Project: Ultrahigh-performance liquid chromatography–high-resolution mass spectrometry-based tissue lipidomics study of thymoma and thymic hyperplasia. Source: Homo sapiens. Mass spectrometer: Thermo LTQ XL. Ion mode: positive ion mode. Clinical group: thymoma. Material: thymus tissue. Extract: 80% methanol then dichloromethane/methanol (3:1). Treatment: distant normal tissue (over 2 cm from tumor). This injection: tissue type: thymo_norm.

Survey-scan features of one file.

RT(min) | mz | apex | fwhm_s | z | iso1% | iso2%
13.23 | 103.122 | 2.6e4 | 129 | - | - | -
13.23 | 844.602 | 9.9e3 | 64 | - | - | -
13.23 | 804.666 | 5.8e3 | 39 | - | - | -
13.25 | 113.107 | 4.5e4 | 274 | - | - | -
13.25 | 813.681 | 2.3e4 | 21 | 1 | 45 | 12
13.25 | 110.059 | 1.6e4 | 150 | - | - | -
13.25 | 151.096 | 9.9e3 | 82 | - | - | -
13.25 | 143.154 | 9.5e3 | 112 | - | - | -
13.27 | 104.106 | 2.5e4 | 134 | - | - | -
13.27 | 168.123 | 1.0e4 | 139 | - | - | -
13.31 | 845.605 | 5.4e3 | 31 | - | - | -
13.32 | 832.695 | 7.8e3 | 23 | 1 | 28 | -
13.32 | 766.652 | 7.0e3 | 39 | - | - | -
13.34 | 384.934 | 6.7e3 | 130 | - | - | -
13.38 | 787.250 | 9.9e3 | 18 | - | - | -
13.38 | 776.612 | 7.7e3 | 20 | - | - | -
13.38 | 196.815 | 5.7e3 | 20 | - | - | -
13.40 | 831.691 | 1.7e4 | 24 | - | - | -
13.40 | 139.122 | 1.2e4 | 58 | - | - | -
13.44 | 786.250 | 1.8e4 | 18 | - | - | -
13.44 | 141.113 | 1.5e4 | 130 | - | - | -
13.46 | 136.061 | 8.3e3 | 112 | - | - | -
13.46 | 788.247 | 6.5e3 | 19 | 1 | 53 | 34
13.47 | 819.591 | 1.0e4 | 53 | - | - | -
13.51 | 114.091 | 7.2e3 | 32 | - | - | -
13.53 | 818.587 | 2.2e4 | 55 | - | - | -
13.53 | 123.091 | 4.9e3 | 19 | - | - | -
13.55 | 171.149 | 4.6e4 | 281 | - | - | -
13.55 | 100.111 | 2.2e4 | 132 | - | - | -
13.57 | 324.216 | 3.6e4 | 117 | - | - | -
13.64 | 186.043 | 1.3e4 | 151 | - | - | -
13.64 | 802.629 | 1.1e4 | 35 | 1 | 53 | -
13.66 | 144.101 | 1.3e4 | 137 | - | - | -
13.66 | 805.676 | 6.3e3 | 23 | - | - | -
13.70 | 125.107 | 2.5e4 | 134 | - | - | -
13.75 | 850.665 | 6.1e3 | 18 | - | - | -
13.75 | 751.627 | 4.8e3 | 22 | - | - | -
13.77 | 172.133 | 7.2e3 | 123 | - | - | -
13.79 | 614.570 | 5.1e4 | 13 | 1 | 31 | 6
13.81 | 302.305 | 1.3e4 | 147 | - | - | -
13.83 | 830.682 | 5.0e3 | 15 | - | - | -
13.83 | 325.219 | 4.8e3 | 95 | - | - | -
13.84 | 586.539 | 2.8e4 | 12 | 1 | 30 | -
13.84 | 530.345 | 2.2e4 | 132 | - | - | -
13.86 | 792.668 | 2.8e4 | 27 | 1 | 50 | -
13.88 | 690.601 | 4.0e4 | 11 | 1 | 35 | 10
13.88 | 330.336 | 3.0e4 | 147 | - | - | -
13.88 | 783.606 | 1.3e4 | 13 | - | - | -
13.90 | 662.570 | 7.5e4 | 10 | 1 | 33 | -
13.93 | 358.367 | 3.2e4 | 135 | - | - | -
13.93 | 762.599 | 3.0e4 | 12 | 1 | 42 | 9
13.93 | 782.604 | 2.9e4 | 12 | - | - | -
13.93 | 764.637 | 2.1e4 | 18 | - | - | -
13.93 | 480.306 | 7.7e3 | 13 | - | - | -
13.95 | 617.509 | 2.0e4 | 11 | 1 | 43 | -
13.95 | 665.490 | 8.9e3 | 12 | 1 | 33 | -
13.95 | 824.649 | 7.8e3 | 15 | 1 | 70 | -
13.95 | 633.483 | 6.9e3 | 13 | 1 | 47 | -
13.95 | 803.660 | 5.7e3 | 16 | - | - | -
13.95 | 318.299 | 5.4e3 | 55 | - | - | -
13.97 | 876.681 | 1.6e4 | 11 | 1 | 56 | 23
13.99 | 765.640 | 8.8e3 | 16 | - | - | -
14.00 | 818.684 | 2.8e4 | 17 | 1 | 55 | 14
14.00 | 790.652 | 1.9e4 | 13 | 1 | 46 | -
14.00 | 691.505 | 6.4e3 | 10 | - | - | -
14.00 | 502.314 | 5.6e3 | 33 | - | - | -
14.00 | 374.361 | 5.5e3 | 87 | - | - | -
14.02 | 384.346 | 6.2e4 | 35 | - | - | -
14.02 | 643.525 | 2.1e4 | 8 | 1 | 33 | -
14.02 | 572.486 | 1.1e4 | 27 | 1 | 30 | -
14.02 | 775.761 | 9.2e3 | 18 | 1 | 52 | -
14.02 | 196.818 | 8.2e3 | 6 | - | - | -
14.02 | 801.777 | 8.1e3 | 17 | 1 | 47 | -
14.02 | 850.710 | 7.4e3 | 20 | 1 | 57 | -
14.02 | 198.703 | 5.6e3 | 12 | - | - | -
14.04 | 659.498 | 7.8e3 | 8 | - | - | -
14.04 | 635.615 | 7.7e3 | 9 | - | - | -
14.04 | 359.370 | 6.0e3 | 36 | - | - | -
14.04 | 531.348 | 6.0e3 | 119 | - | - | -
14.06 | 1134.783 | 1.7e4 | 9 | 1 | 58 | 33
14.06 | 552.569 | 8.5e3 | 8 | 1 | 40 | -
14.06 | 1151.813 | 6.5e3 | 9 | 1 | 75 | -
14.06 | 932.787 | 5.3e3 | 27 | - | - | -
14.07 | 922.767 | 7.7e3 | 22 | 1 | 60 | -
14.07 | 531.531 | 4.7e3 | 29 | - | - | -
14.09 | 437.344 | 1.9e4 | 84 | 1 | 13 | -
14.09 | 634.611 | 1.8e4 | 10 | - | - | -
14.09 | 730.571 | 1.4e4 | 12 | 1 | 38 | -
14.09 | 828.688 | 7.5e3 | 9 | 1 | 55 | -
14.09 | 488.392 | 6.8e3 | 44 | - | - | -
14.09 | 827.668 | 5.1e3 | 12 | - | - | -
14.09 | 798.598 | 4.9e3 | 14 | 1 | 45 | -
14.09 | 993.215 | 4.8e3 | 10 | - | - | -
14.11 | 544.455 | 1.8e4 | 23 | 1 | 27 | -
14.11 | 948.783 | 1.5e4 | 23 | 1 | 55 | -
14.11 | 976.814 | 8.4e3 | 17 | 1 | 59 | -
14.13 | 221.060 | 1.7e4 | 125 | - | - | -
14.13 | 760.582 | 8.8e3 | 12 | 1 | 41 | -
14.13 | 651.674 | 5.4e3 | 7 | 1 | 33 | -
14.14 | 516.424 | 2.1e4 | 30 | 1 | 25 | -
14.14 | 801.655 | 5.4e3 | 20 | 1 | 50 | -
14.16 | 1108.769 | 4.9e4 | 7 | 1 | 56 | 21
14.16 | 1125.795 | 1.4e4 | 7 | 1 | 65 | -
14.16 | 810.679 | 4.7e3 | 12 | - | - | -
14.18 | 664.586 | 4.7e4 | 7 | 1 | 30 | -
14.18 | 708.509 | 4.1e4 | 18 | 1 | 41 | 8
14.18 | 692.616 | 2.3e4 | 8 | 1 | 42 | -
14.18 | 974.797 | 1.0e4 | 12 | - | - | -
14.18 | 822.678 | 6.2e3 | 19 | - | - | -
14.20 | 848.694 | 1.6e4 | 9 | 1 | 49 | -
14.20 | 800.651 | 1.2e4 | 12 | - | - | -
14.20 | 782.649 | 6.4e3 | 15 | - | - | -
14.20 | 956.787 | 5.2e3 | 13 | 1 | 59 | -
14.20 | 470.418 | 4.9e3 | 21 | - | - | -
14.20 | 198.698 | 4.8e3 | 10 | - | - | -
14.21 | 640.574 | 9.6e3 | 9 | - | - | -
14.21 | 946.768 | 9.5e3 | 19 | 1 | 56 | -
14.21 | 874.709 | 9.5e3 | 9 | 1 | 53 | -
14.21 | 597.599 | 5.2e3 | 24 | - | - | -
14.21 | 506.528 | 5.2e3 | 9 | - | - | -
14.23 | 716.638 | 5.1e4 | 6 | 1 | 44 | 10
14.23 | 852.680 | 1.4e4 | 9 | 1 | 52 | -
14.23 | 630.616 | 9.1e3 | 8 | 1 | 44 | -
14.23 | 973.789 | 8.8e3 | 11 | - | - | -
14.23 | 820.661 | 7.4e3 | 19 | - | - | -
14.23 | 706.572 | 5.3e3 | 11 | - | - | -
14.23 | 675.674 | 5.0e3 | 8 | - | - | -
14.23 | 802.674 | 4.9e3 | 7 | - | - | -
14.25 | 813.731 | 4.4e4 | 8 | 1 | 25 | 15
14.25 | 814.659 | 3.6e4 | 7 | 1 | 29 | -
14.25 | 688.607 | 3.4e4 | 9 | 1 | 40 | 14
14.25 | 595.611 | 1.6e4 | 10 | 1 | 33 | -
14.25 | 813.533 | 7.9e3 | 11 | - | - | -
14.25 | 762.633 | 5.1e3 | 9 | - | - | -
14.26 | 883.645 | 6.5e4 | 8 | 1 | 46 | 13
14.26 | 814.760 | 1.5e4 | 7 | 1 | 29 | -
14.26 | 814.017 | 5.4e3 | 8 | - | - | -
14.26 | 665.652 | 5.2e3 | 5 | - | - | -
14.26 | 814.791 | 5.1e3 | 10 | - | - | -
14.26 | 814.576 | 4.9e3 | 8 | - | - | -
14.28 | 835.663 | 6.2e4 | 7 | 1 | 40 | 12
14.28 | 732.588 | 2.4e4 | 9 | 1 | 33 | -
14.28 | 825.659 | 1.4e4 | 7 | 2 | 109 | -
14.28 | 196.820 | 1.4e4 | 27 | - | - | -
14.28 | 951.631 | 7.6e3 | 7 | 1 | 54 | -
14.28 | 846.678 | 6.9e3 | 17 | - | - | -
14.28 | 813.436 | 6.6e3 | 6 | 3 | 188 | -
14.28 | 814.802 | 6.4e3 | 11 | - | - | -
14.28 | 1017.622 | 6.3e3 | 9 | 1 | 65 | -
14.30 | 972.731 | 5.6e4 | 8 | 1 | 64 | 20
14.30 | 203.423 | 1.5e4 | 10 | 2 | 14 | -
14.30 | 738.622 | 1.0e4 | 14 | - | - | -
14.30 | 851.636 | 9.7e3 | 5 | - | - | -
14.30 | 892.674 | 8.8e3 | 10 | 1 | 63 | -
14.30 | 813.483 | 8.2e3 | 5 | 3 | 105 | -
14.30 | 203.674 | 6.4e3 | 12 | - | - | -
14.30 | 814.552 | 6.1e3 | 4 | - | - | -
14.30 | 821.664 | 5.9e3 | 16 | - | - | -
14.30 | 813.942 | 5.3e3 | 8 | - | - | -
14.30 | 814.596 | 5.1e3 | 5 | - | - | -
14.30 | 813.348 | 4.8e3 | 6 | - | - | -
14.31 | 813.766 | 1.5e4 | 9 | 1 | 34 | -
14.33 | 812.653 | 1.4e4 | 10 | 2 | 101 | -
14.33 | 813.571 | 1.2e4 | 11 | - | - | -
14.33 | 808.663 | 7.5e3 | 21 | - | - | -
14.33 | 813.876 | 6.1e3 | 12 | - | - | -
14.33 | 813.489 | 5.0e3 | 7 | 3 | 172 | -
14.35 | 787.641 | 5.2e4 | 12 | - | - | -
14.35 | 787.606 | 2.9e4 | 8 | - | - | -
14.35 | 787.761 | 2.4e4 | 6 | 1 | 30 | -
14.35 | 787.743 | 2.3e4 | 11 | 1 | 55 | -
14.35 | 787.590 | 1.8e4 | 8 | 1 | 76 | -
14.35 | 787.783 | 1.5e4 | 11 | 1 | 48 | -
14.35 | 787.533 | 1.4e4 | 7 | - | - | -
14.35 | 273.493 | 9.9e3 | 23 | - | - | -
14.35 | 813.599 | 8.9e3 | 5 | - | - | -
14.35 | 200.132 | 5.9e3 | 6 | - | - | -
14.35 | 739.625 | 5.3e3 | 22 | - | - | -
14.35 | 814.587 | 4.9e3 | 8 | - | - | -
14.36 | 842.660 | 2.5e4 | 10 | 1 | 64 | 17
14.36 | 639.638 | 9.6e3 | 10 | 1 | 45 | -
14.36 | 198.703 | 9.2e3 | 11 | - | - | -
14.36 | 787.460 | 7.2e3 | 8 | 3 | 136 | -
14.36 | 788.561 | 6.7e3 | 7 | - | - | -
14.36 | 787.916 | 6.1e3 | 7 | - | - | -
14.36 | 787.355 | 5.5e3 | 7 | 2 | 134 | -
14.36 | 788.843 | 5.2e3 | 8 | - | - | -
14.36 | 787.428 | 4.9e3 | 5 | - | - | -
14.36 | 788.520 | 4.9e3 | 6 | - | - | -
14.38 | 809.648 | 6.3e4 | 8 | 1 | 42 | 10
14.38 | 946.715 | 4.9e4 | 7 | 1 | 55 | 15
14.38 | 632.632 | 3.1e4 | 8 | 1 | 48 | -
14.38 | 196.920 | 1.7e4 | 10 | 2 | 14 | -
14.38 | 628.598 | 1.1e4 | 9 | - | - | -
14.38 | 991.607 | 7.2e3 | 11 | 1 | 58 | -
14.38 | 826.676 | 7.2e3 | 13 | - | - | -
14.38 | 478.496 | 6.7e3 | 8 | - | - | -
14.38 | 825.620 | 6.6e3 | 8 | 1 | 59 | -
14.38 | 197.045 | 6.5e3 | 6 | - | - | -
14.38 | 866.663 | 6.5e3 | 7 | 1 | 36 | -
14.39 | 857.629 | 5.7e4 | 11 | 1 | 45 | 12
14.39 | 788.700 | 3.3e4 | 10 | 1 | 27 | 47
14.39 | 799.644 | 2.0e4 | 6 | 2 | 97 | -
14.39 | 197.170 | 7.7e3 | 10 | - | - | -
14.39 | 794.802 | 7.1e3 | 19 | - | - | -
14.39 | 1192.973 | 7.0e3 | 5 | - | - | -
14.39 | 787.344 | 6.9e3 | 7 | 2 | 137 | -
14.39 | 787.438 | 6.8e3 | 7 | 2 | 69 | -
14.39 | 788.799 | 6.0e3 | 7 | - | - | -
14.39 | 788.473 | 4.8e3 | 8 | 3 | 121 | -
14.41 | 691.669 | 3.8e4 | 8 | 1 | 45 | 12
14.41 | 788.639 | 2.4e4 | 6 | - | - | -
14.41 | 787.483 | 7.9e3 | 7 | - | - | -
14.41 | 936.742 | 5.7e3 | 10 | - | - | -
14.41 | 576.569 | 5.3e3 | 7 | - | - | -
14.41 | 919.739 | 5.1e3 | 37 | - | - | -
14.41 | 769.657 | 4.8e3 | 9 | - | - | -
14.43 | 787.715 | 4.9e4 | 8 | - | - | -
14.43 | 925.615 | 6.3e3 | 14 | - | - | -
14.43 | 429.302 | 5.9e3 | 10 | - | - | -
14.44 | 813.652 | 1.5e4 | 9 | - | - | -
14.44 | 196.821 | 1.5e4 | 18 | - | - | -
14.44 | 726.621 | 4.9e3 | 56 | - | - | -
14.46 | 665.654 | 7.6e4 | 6 | 1 | 34 | 7
14.46 | 240.268 | 3.3e4 | 9 | 1 | 11 | -
14.46 | 521.538 | 2.1e4 | 8 | 1 | 30 | -
14.46 | 198.700 | 7.6e3 | 27 | - | - | -
14.46 | 771.635 | 6.5e3 | 6 | - | - | -
14.46 | 602.584 | 6.1e3 | 11 | - | - | -
14.47 | 868.676 | 1.0e4 | 9 | 1 | 48 | -
14.47 | 654.564 | 7.5e3 | 12 | 1 | 43 | -
14.47 | 682.595 | 7.3e3 | 13 | - | - | -
14.47 | 754.654 | 6.8e3 | 9 | - | - | -
14.47 | 780.632 | 5.6e3 | 12 | - | - | -
14.49 | 266.284 | 1.9e4 | 15 | 1 | 15 | -
14.49 | 544.455 | 1.8e4 | 17 | - | - | -
14.49 | 752.638 | 1.8e4 | 12 | 1 | 47 | -
14.49 | 494.563 | 6.3e3 | 35 | - | - | -
14.49 | 965.760 | 5.7e3 | 5 | 2 | 128 | -
14.49 | 834.678 | 5.6e3 | 21 | - | - | -
14.49 | 862.709 | 4.8e3 | 35 | 1 | 78 | -
14.51 | 530.528 | 7.8e4 | 21 | 1 | 24 | -
14.51 | 698.253 | 3.9e4 | 11 | 1 | 51 | 36
14.51 | 780.669 | 2.5e4 | 9 | 1 | 52 | -
14.51 | 751.763 | 1.8e4 | 6 | 1 | 51 | -
14.51 | 547.554 | 1.1e4 | 17 | 1 | 38 | -
14.51 | 626.569 | 6.5e3 | 8 | 1 | 46 | -
14.52 | 632.606 | 7.3e3 | 26 | 1 | 46 | -
14.54 | 806.684 | 2.9e4 | 10 | 1 | 58 | 12
14.54 | 955.775 | 9.0e3 | 11 | - | - | -
14.54 | 658.622 | 6.8e3 | 14 | 1 | 57 | -
14.54 | 545.458 | 6.4e3 | 16 | - | - | -
14.54 | 918.735 | 6.3e3 | 54 | - | - | -
14.54 | 900.724 | 5.2e3 | 17 | 1 | 79 | -
14.54 | 470.419 | 5.1e3 | 21 | - | - | -
14.56 | 708.611 | 5.6e4 | 7 | 1 | 40 | 9
14.56 | 800.614 | 3.2e4 | 8 | 1 | 49 | 14
14.56 | 778.653 | 1.6e4 | 12 | 1 | 59 | -
14.56 | 832.661 | 6.6e3 | 6 | - | - | -
14.56 | 748.582 | 6.2e3 | 7 | - | - | -
14.56 | 903.744 | 5.3e3 | 21 | - | - | -
14.56 | 894.693 | 4.7e3 | 13 | 1 | 64 | -
14.57 | 827.697 | 8.6e4 | 8 | 1 | 41 | 9
14.57 | 680.580 | 3.3e4 | 7 | 1 | 44 | -
14.57 | 934.804 | 1.2e4 | 8 | - | - | -
14.57 | 926.741 | 8.2e3 | 15 | 1 | 66 | -
14.57 | 639.648 | 7.4e3 | 7 | - | - | -
14.57 | 855.735 | 7.0e3 | 7 | 1 | 64 | -
14.59 | 522.595 | 2.4e4 | 22 | - | - | -
14.59 | 734.627 | 2.0e4 | 7 | 1 | 44 | -
14.59 | 706.595 | 1.7e4 | 5 | 1 | 30 | -
14.59 | 740.638 | 1.4e4 | 14 | 1 | 49 | -
14.59 | 824.613 | 1.3e4 | 7 | - | - | -
14.59 | 665.664 | 1.3e4 | 9 | 1 | 36 | -
14.59 | 238.094 | 1.0e4 | 118 | - | - | -
14.59 | 594.589 | 1.0e4 | 6 | - | - | -
14.59 | 972.783 | 8.7e3 | 32 | - | - | -
14.59 | 944.751 | 8.0e3 | 30 | - | - | -
14.61 | 924.783 | 2.3e4 | 14 | 1 | 62 | -
14.61 | 952.814 | 2.0e4 | 14 | 1 | 64 | 20
14.61 | 138.054 | 1.5e4 | 18 | - | - | -
14.61 | 572.486 | 1.3e4 | 26 | 1 | 38 | -
14.61 | 954.772 | 1.3e4 | 15 | - | - | -
14.61 | 1122.783 | 1.2e4 | 7 | 1 | 104 | -
14.61 | 832.698 | 1.1e4 | 11 | - | - | -
14.61 | 583.612 | 1.0e4 | 7 | - | - | -
14.61 | 556.542 | 5.1e3 | 11 | - | - | -
14.62 | 506.527 | 1.9e4 | 7 | 1 | 31 | -
14.62 | 806.646 | 7.4e3 | 7 | 1 | 59 | -
14.62 | 673.537 | 6.3e3 | 48 | - | - | -
14.62 | 638.653 | 5.2e3 | 6 | - | - | -
14.64 | 635.643 | 4.0e4 | 21 | 1 | 37 | -
14.64 | 979.832 | 9.5e3 | 15 | - | - | -
14.64 | 592.600 | 7.3e3 | 8 | - | - | -
14.64 | 872.632 | 5.9e3 | 16 | 1 | 83 | -
14.66 | 771.609 | 7.6e3 | 10 | 1 | 41 | -
14.66 | 829.808 | 6.6e3 | 15 | - | - | -
14.66 | 966.792 | 5.4e3 | 21 | - | - | -
14.66 | 378.999 | 4.8e3 | 41 | - | - | -
14.67 | 268.300 | 6.6e4 | 9 | 1 | 10 | -
14.67 | 549.570 | 4.2e4 | 7 | 1 | 24 | -
14.67 | 660.637 | 2.1e4 | 28 | - | - | -
14.67 | 558.559 | 8.1e3 | 12 | 1 | 50 | -
14.67 | 523.598 | 6.9e3 | 23 | - | - | -
14.69 | 860.268 | 2.1e4 | 6 | 1 | 74 | 45
14.69 | 854.740 | 8.8e3 | 9 | 1 | 58 | -
14.69 | 718.595 | 6.9e3 | 33 | - | - | -
14.69 | 662.643 | 5.8e3 | 25 | - | - | -
14.69 | 384.934 | 5.0e3 | 20 | - | - | -
14.71 | 196.823 | 9.6e3 | 13 | - | - | -
14.71 | 551.630 | 5.9e3 | 31 | - | - | -
14.71 | 826.710 | 5.9e3 | 14 | - | - | -
14.71 | 859.645 | 4.9e3 | 6 | - | - | -
14.71 | 797.623 | 4.7e3 | 8 | 1 | 78 | -
14.72 | 950.799 | 2.8e4 | 16 | 1 | 60 | -
14.72 | 936.766 | 4.8e3 | 22 | - | - | -
14.74 | 978.830 | 1.4e4 | 14 | - | - | -
14.74 | 437.344 | 1.3e4 | 38 | - | - | -
14.74 | 577.601 | 9.4e3 | 10 | 1 | 39 | -
14.74 | 661.641 | 9.0e3 | 31 | - | - | -
14.74 | 801.623 | 6.0e3 | 10 | 1 | 75 | -
14.76 | 846.620 | 7.7e4 | 11 | 1 | 44 | 11
14.76 | 608.596 | 1.8e4 | 7 | 1 | 45 | -
14.76 | 628.549 | 8.4e3 | 94 | - | - | -
14.76 | 960.731 | 7.9e3 | 6 | - | - | -
14.76 | 852.726 | 7.9e3 | 17 | 1 | 52 | -
14.76 | 894.736 | 6.0e3 | 20 | 1 | 65 | -
14.76 | 939.782 | 5.5e3 | 11 | - | - | -
14.76 | 518.454 | 5.5e3 | 30 | - | - | -
14.77 | 878.696 | 3.5e4 | 7 | 1 | 50 | 17
14.77 | 871.644 | 2.0e4 | 9 | 1 | 42 | -
14.77 | 823.663 | 1.9e4 | 6 | 1 | 36 | -
14.77 | 550.626 | 1.4e4 | 32 | - | - | -
14.77 | 196.820 | 9.7e3 | 13 | - | - | -
14.77 | 802.643 | 5.9e3 | 8 | - | - | -
14.77 | 640.621 | 5.5e3 | 50 | - | - | -
14.77 | 881.760 | 5.5e3 | 19 | - | - | -
14.77 | 200.423 | 4.8e3 | 7 | - | - | -
14.79 | 948.783 | 3.5e4 | 15 | 1 | 67 | -
14.79 | 833.707 | 1.9e4 | 9 | 1 | 62 | -
14.79 | 846.714 | 1.1e4 | 14 | 1 | 60 | -
14.79 | 802.715 | 1.0e4 | 8 | - | - | -
14.79 | 1025.823 | 8.1e3 | 11 | 1 | 91 | -
14.79 | 738.622 | 5.0e3 | 15 | - | - | -
14.81 | 620.632 | 1.8e4 | 7 | 1 | 35 | -
14.81 | 679.669 | 1.7e4 | 6 | 1 | 33 | -
14.81 | 579.532 | 7.3e3 | 7 | - | - | -
14.81 | 600.517 | 6.8e3 | 19 | - | - | -
14.81 | 194.060 | 5.3e3 | 44 | - | - | -
14.81 | 325.219 | 4.9e3 | 36 | - | - | -
14.82 | 429.404 | 5.7e4 | 39 | - | - | -
14.82 | 709.513 | 2.7e4 | 35 | - | - | -
14.82 | 946.767 | 2.2e4 | 19 | 1 | 55 | -
14.82 | 776.650 | 1.8e4 | 8 | 1 | 44 | -
14.82 | 828.682 | 1.6e4 | 8 | 1 | 61 | -
14.82 | 667.507 | 1.5e4 | 9 | 1 | 42 | -
14.82 | 599.578 | 9.1e3 | 38 | - | - | -
14.82 | 850.710 | 7.4e3 | 22 | 1 | 80 | -
14.82 | 694.594 | 6.2e3 | 8 | - | - | -
14.82 | 722.627 | 5.2e3 | 11 | 1 | 50 | -
14.82 | 635.499 | 5.0e3 | 8 | - | - | -
14.84 | 619.525 | 2.7e4 | 7 | 1 | 42 | -
14.84 | 852.680 | 1.1e4 | 8 | 1 | 55 | -
14.84 | 818.684 | 7.0e3 | 16 | 1 | 64 | -
14.84 | 812.695 | 5.9e3 | 8 | - | - | -
14.86 | 680.478 | 4.0e4 | 28 | 1 | 35 | -
14.86 | 974.798 | 2.2e4 | 17 | 1 | 71 | -
14.86 | 694.632 | 1.3e4 | 7 | 1 | 47 | -
14.86 | 831.691 | 1.0e4 | 8 | - | - | -
14.86 | 518.527 | 7.2e3 | 13 | - | - | -
14.87 | 668.617 | 7.3e4 | 6 | 1 | 34 | 6
14.87 | 666.601 | 3.3e4 | 7 | 1 | 34 | -
14.87 | 636.627 | 2.6e4 | 8 | 1 | 34 | -
14.87 | 656.580 | 2.3e4 | 27 | 1 | 46 | -
14.87 | 920.752 | 2.2e4 | 16 | 1 | 53 | -
14.87 | 791.794 | 1.7e4 | 9 | 1 | 52 | -
14.87 | 568.564 | 1.1e4 | 45 | - | - | -
14.87 | 620.596 | 5.1e3 | 14 | - | - | -
14.87 | 822.680 | 4.8e3 | 15 | - | - | -
14.89 | 708.510 | 6.3e4 | 35 | - | - | -
14.89 | 854.697 | 2.5e4 | 8 | 1 | 51 | 16
14.89 | 876.726 | 2.1e4 | 12 | 1 | 61 | -
14.89 | 598.575 | 2.0e4 | 51 | - | - | -
14.89 | 878.742 | 2.0e4 | 12 | 1 | 46 | -
14.89 | 1001.822 | 1.1e4 | 9 | 1 | 69 | -
14.89 | 685.615 | 9.4e3 | 14 | - | - | -
14.89 | 645.540 | 9.2e3 | 6 | 1 | 38 | -
14.91 | 677.690 | 4.5e4 | 5 | 1 | 43 | -
14.91 | 710.516 | 6.1e3 | 29 | - | - | -
14.91 | 824.694 | 6.1e3 | 10 | 1 | 50 | -
14.91 | 594.580 | 5.7e3 | 18 | - | - | -
14.91 | 835.718 | 5.2e3 | 55 | - | - | -
14.93 | 1153.826 | 2.4e4 | 7 | 1 | 70 | 28
14.93 | 808.701 | 8.3e3 | 30 | - | - | -
14.93 | 736.539 | 6.4e3 | 11 | 1 | 51 | -
14.93 | 869.818 | 5.5e3 | 6 | - | - | -
14.93 | 909.712 | 5.2e3 | 12 | - | - | -
14.93 | 1160.759 | 5.2e3 | 6 | 1 | 85 | -
14.93 | 663.450 | 5.0e3 | 21 | - | - | -
14.94 | 904.758 | 8.3e4 | 12 | 1 | 46 | -
